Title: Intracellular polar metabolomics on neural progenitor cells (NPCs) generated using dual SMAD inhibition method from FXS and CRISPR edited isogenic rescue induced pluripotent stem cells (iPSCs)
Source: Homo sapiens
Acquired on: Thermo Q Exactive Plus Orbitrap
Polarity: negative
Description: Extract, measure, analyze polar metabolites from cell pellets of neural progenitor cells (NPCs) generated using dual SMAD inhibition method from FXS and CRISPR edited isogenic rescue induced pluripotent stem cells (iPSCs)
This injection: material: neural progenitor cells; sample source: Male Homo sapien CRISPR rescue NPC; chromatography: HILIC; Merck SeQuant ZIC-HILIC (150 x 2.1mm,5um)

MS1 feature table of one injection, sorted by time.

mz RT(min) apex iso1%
243.099 1.89 2.5e5 -
241.084 1.89 2.4e5 -
791.528 1.89 2.4e5 -
226.073 1.89 2.3e5 -
229.084 1.89 2.3e5 -
244.084 1.89 2.2e5 -
170.046 1.89 1.9e5 -
242.220 1.89 1.8e5 -
253.084 1.89 1.8e5 -
232.084 1.89 1.8e5 -
264.100 1.89 1.7e5 -
299.087 1.89 1.5e5 -
267.100 1.89 1.5e5 -
240.100 1.89 1.1e5 -
272.231 1.89 1.1e5 -
225.222 1.89 1.0e5 -
300.262 1.89 1.0e5 -
697.481 1.90 2.3e5 -
688.493 1.90 9.6e4 -
461.364 1.90 8.6e4 -
134.051 1.92 3.3e5 -
870.587 1.92 2.5e5 52
868.572 1.92 2.2e5 -
842.555 1.92 2.1e5 61
223.134 1.92 1.3e5 -
241.217 1.92 7.9e5 -
255.215 1.92 2.1e5 -
269.131 1.92 1.9e5 -
267.233 1.92 1.0e5 -
543.442 1.92 9.2e4 -
336.327 1.94 8.5e5 23
821.576 1.94 7.2e5 -
253.217 1.94 5.1e5 -
790.524 1.94 4.6e5 -
847.591 1.94 4.5e5 -
299.259 1.94 4.2e5 -
844.572 1.94 3.8e5 45
279.233 1.94 3.5e5 -
816.541 1.94 2.8e5 39
303.233 1.94 1.8e5 -
698.485 1.94 1.2e5 -
239.129 1.94 1.1e5 -
248.581 1.94 1.1e5 -
255.260 1.94 9.6e4 -
671.466 1.94 6.0e5 46
293.177 1.94 5.7e5 -
673.482 1.94 4.8e5 46
645.451 1.94 4.0e5 34
431.317 1.94 1.6e5 36
643.435 1.94 1.4e5 48
305.189 1.94 1.2e5 -
225.185 1.94 1.2e5 -
669.450 1.94 1.2e5 48
270.207 1.94 1.1e5 -
311.222 1.94 1.0e5 -
295.228 1.94 1.0e5 -
255.211 1.94 9.9e4 -
213.185 1.96 4.1e5 -
699.497 1.96 2.4e5 -
716.524 1.96 2.0e5 -
239.201 1.97 2.3e5 21
846.588 1.99 9.0e5 -
205.159 1.99 7.5e5 15
271.228 1.99 4.4e5 -
134.041 1.99 3.5e5 -
197.154 1.99 2.8e5 -
385.179 1.99 2.7e5 26
822.579 1.99 2.5e5 -
355.168 1.99 2.3e5 -
848.599 1.99 2.1e5 -
795.559 1.99 1.6e5 -
236.096 1.99 1.4e5 -
255.197 1.99 1.4e5 -
263.142 1.99 1.2e5 -
241.181 1.99 9.8e4 -
556.305 1.99 1.9e5 31
269.139 2.01 5.6e5 17
185.154 2.01 3.8e5 -
558.321 2.01 2.5e5 32
265.108 2.01 2.2e5 -
207.066 2.01 1.3e5 -
78.958 2.01 1.3e5 -
207.077 2.01 1.2e5 -
207.139 2.01 1.1e5 -
117.045 2.01 1.0e5 -
869.575 2.01 1.0e5 -
385.166 2.01 9.8e4 -
283.192 2.01 9.3e4 -
179.034 2.01 8.6e4 -
124.015 2.01 8.4e4 -
528.274 2.01 5.8e5 31
211.133 2.03 4.8e5 -
139.039 2.03 1.9e5 -
134.894 2.03 1.1e5 -
362.172 2.03 9.8e4 -
227.165 2.03 9.1e4 -
286.239 2.03 8.6e4 -
522.284 2.04 1.7e5 27
480.274 2.04 1.0e5 24
171.138 2.06 8.5e5 -
